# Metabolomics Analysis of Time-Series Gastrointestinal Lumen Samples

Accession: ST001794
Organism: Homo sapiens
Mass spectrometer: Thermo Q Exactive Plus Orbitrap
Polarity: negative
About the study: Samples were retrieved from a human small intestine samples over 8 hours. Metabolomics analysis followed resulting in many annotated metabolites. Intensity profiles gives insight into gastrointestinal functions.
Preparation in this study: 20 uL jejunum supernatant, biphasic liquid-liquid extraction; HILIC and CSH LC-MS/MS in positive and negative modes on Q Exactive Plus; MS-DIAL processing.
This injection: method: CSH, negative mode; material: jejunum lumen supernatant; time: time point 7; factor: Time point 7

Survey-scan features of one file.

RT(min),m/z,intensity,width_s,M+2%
3.59,492.360,1.8e5,2,-
3.59,483.326,1.8e5,5,-
3.60,137.026,2.0e5,3,-
3.60,157.085,9.6e4,8,-
3.60,712.490,3.3e5,3,-
3.60,232.978,2.7e5,38,-
3.60,536.370,1.8e5,3,-
3.60,334.106,9.9e4,11,-
3.60,366.992,8.6e4,6,-
3.61,156.996,1.0e5,2,-
3.62,215.003,3.5e5,72,-
3.62,135.034,2.1e5,3,-
3.62,648.369,1.1e5,6,-
3.62,440.946,7.4e4,3,-
3.63,215.081,1.3e5,2,-
3.63,175.952,1.2e5,8,-
3.64,116.024,1.0e5,2,-
3.64,230.048,9.9e4,20,-
3.66,339.326,4.8e5,3,-
3.66,137.026,1.5e5,3,-
3.66,279.232,9.9e4,10,-
3.67,135.034,2.2e5,4,-
3.67,159.974,1.8e5,12,-
3.67,394.261,1.7e5,3,-
3.67,583.375,1.3e5,3,-
3.67,712.550,1.9e5,3,-
3.67,220.019,1.5e5,6,-
3.67,276.942,1.2e5,4,-
3.67,152.348,9.2e4,3,-
3.68,636.410,3.3e5,3,-
3.68,573.414,3.2e5,3,-
3.68,397.367,1.8e5,3,-
3.68,459.326,1.3e5,2,-
3.68,647.415,6.7e4,2,-
3.69,176.948,4.3e5,97,-
3.69,212.051,2.9e5,4,-
3.69,212.100,2.3e5,9,-
3.69,269.248,1.4e5,4,-
3.69,199.169,1.4e5,2,-
3.69,336.963,1.1e5,2,-
3.70,213.135,1.5e5,19,-
3.71,141.000,7.7e5,19,-
3.71,137.026,1.9e5,6,-
3.71,116.971,1.9e5,7,-
3.72,246.980,1.1e5,16,-
3.72,142.039,9.1e4,11,-
3.72,232.964,7.3e4,4,-
3.72,744.522,5.1e5,3,12
3.74,213.022,1.4e5,10,-
3.74,439.282,2.6e5,5,40
3.74,459.325,2.5e5,2,-
3.74,445.352,2.2e5,3,-
3.74,483.326,2.0e5,4,-
3.74,291.006,1.6e5,6,-
3.74,396.347,1.2e5,2,-
3.75,482.331,1.6e5,5,-
3.75,121.028,1.1e5,9,-
3.76,212.048,1.2e5,3,-
3.76,474.852,8.9e4,3,-
3.77,292.890,2.8e5,49,-
3.78,393.297,5.7e5,3,-
3.78,485.259,2.0e5,2,-
3.78,264.016,1.0e5,9,-
3.78,407.282,4.5e5,3,66
3.78,369.252,2.2e5,3,-
3.78,379.281,1.8e5,2,-
3.78,391.272,6.7e4,19,-
3.79,475.300,1.4e5,3,-
3.79,135.034,2.5e5,8,-
3.79,815.496,2.1e5,2,-
3.80,211.225,2.0e5,4,-
3.80,702.515,1.7e5,2,-
3.80,791.529,3.8e5,3,-
3.80,738.491,1.7e5,2,-
3.80,445.352,1.3e5,5,-
3.80,175.952,1.3e5,4,-
3.80,344.929,1.2e5,2,-
3.81,831.501,1.7e5,3,-
3.81,414.886,1.5e5,10,-
3.82,171.138,1.5e5,4,-
3.82,240.944,9.6e4,7,-
3.83,137.026,2.0e5,5,-
3.85,607.420,3.7e5,3,-
3.85,561.414,1.8e5,3,-
3.85,213.132,1.5e5,4,-
3.85,364.888,1.1e5,4,-
3.85,129.090,1.1e5,3,-
3.86,624.410,2.3e5,4,-
3.86,209.933,1.4e5,3,-
3.87,213.089,1.7e5,3,-
3.87,156.979,1.1e5,9,-
3.88,623.407,1.9e5,4,-
3.88,118.028,1.6e5,3,-
3.88,791.530,2.1e5,3,-
3.88,414.886,1.3e5,6,-
3.88,508.348,1.2e5,5,-
3.89,636.410,1.7e5,2,-
3.90,573.414,1.4e5,2,-
3.91,619.419,3.3e5,3,-
3.91,778.513,5.8e5,2,-
3.91,212.052,1.9e5,12,-
3.91,394.261,1.6e5,3,-
3.91,447.217,1.2e5,3,-
3.93,411.383,1.1e5,3,-
3.93,143.020,8.8e4,8,-
3.93,215.080,7.9e4,8,-
3.94,213.089,1.6e5,2,-
3.94,507.375,1.5e5,2,-
3.94,334.106,1.1e5,3,-
3.94,115.919,1.0e5,4,-
3.95,297.996,1.8e5,7,-
3.95,482.331,1.7e5,4,-
3.95,426.932,1.3e5,2,-
3.95,486.898,9.9e4,8,-
3.96,404.895,1.4e5,6,-
3.96,382.914,1.1e5,5,-
3.96,212.013,7.8e5,4,-
3.96,310.901,2.3e5,9,-
3.96,300.911,1.1e5,2,-
3.96,215.081,7.8e4,5,-
3.97,127.000,7.7e5,3,-
3.98,913.582,3.6e5,2,-
3.98,796.524,1.2e5,1,-
3.98,236.970,1.0e5,18,-
3.99,325.310,4.6e5,3,-
3.99,114.935,9.2e4,32,-
4.00,951.573,6.6e5,3,54
4.00,358.945,1.3e5,5,-
4.00,212.106,1.1e5,3,-
4.00,138.018,9.6e4,4,-
4.00,915.596,6.8e5,3,21
4.00,142.039,1.0e5,3,-
4.01,127.000,6.9e5,2,-
4.01,374.893,1.3e5,7,-
4.01,137.026,1.6e5,4,-
4.01,720.522,1.0e5,2,-
4.02,336.909,1.6e5,3,-
4.02,358.994,1.1e5,7,-
4.02,227.201,1.1e5,3,-
4.03,746.538,2.7e5,2,-
4.04,316.103,1.9e5,3,-
4.04,442.397,1.8e5,2,-
4.04,213.019,1.6e5,6,-
4.04,213.133,1.5e5,3,-
4.04,152.852,1.2e5,5,-
4.05,139.005,5.4e5,9,-
4.05,199.169,1.9e5,3,-
4.05,284.989,1.2e5,7,-
4.05,129.054,1.2e5,2,-
4.05,293.175,5.4e5,4,-
4.05,433.334,5.2e5,3,-
4.05,419.318,3.7e5,5,-
4.05,618.435,3.1e5,4,-
4.05,166.031,3.1e5,4,-
4.05,344.134,2.9e5,4,-
4.05,393.283,2.3e5,5,-
4.05,158.863,2.0e5,3,-
4.05,137.026,1.8e5,2,-
4.05,299.005,1.6e5,7,-
4.05,226.090,1.5e5,3,-
4.05,256.082,1.3e5,4,-
4.05,158.867,1.2e5,3,-
4.05,159.114,7.6e4,3,-
4.05,242.984,6.7e4,32,-
4.06,244.063,5.5e5,4,-
4.06,358.150,5.5e5,5,-
4.06,230.048,2.7e5,3,-
4.06,386.341,2.6e5,2,-
4.06,210.058,2.3e5,5,-
4.06,649.430,2.3e5,3,-
4.06,202.986,2.3e5,25,-
4.06,639.429,2.3e5,5,-
4.06,305.022,2.1e5,5,-
4.06,281.248,1.7e5,7,-
4.06,196.024,1.2e5,5,-
4.06,383.173,7.6e4,4,-
4.06,660.446,7.2e4,4,-
4.06,264.015,7.2e4,14,-
4.06,651.445,7.1e4,5,-
4.06,276.990,6.7e4,7,-
4.07,127.000,7.7e5,5,-
4.07,184.042,4.8e5,5,-
4.07,298.129,2.0e5,4,-
4.07,817.512,1.7e5,2,-
4.07,672.414,1.5e5,3,-
4.07,152.855,7.1e4,5,-
4.08,163.111,2.3e5,8,-
4.08,394.262,1.5e5,6,-
4.08,269.088,7.7e4,8,-
4.08,417.321,6.6e4,4,-
4.08,143.106,2.6e5,38,-
4.08,403.305,1.5e5,4,-
4.09,638.426,6.1e5,6,-
4.09,575.430,4.4e5,6,-
4.09,615.410,2.9e5,6,-
4.09,325.183,2.1e5,4,-
4.09,445.352,2.0e5,5,-
4.09,146.023,1.3e5,5,-
4.10,220.019,1.8e5,6,-
4.10,370.243,1.7e5,2,-
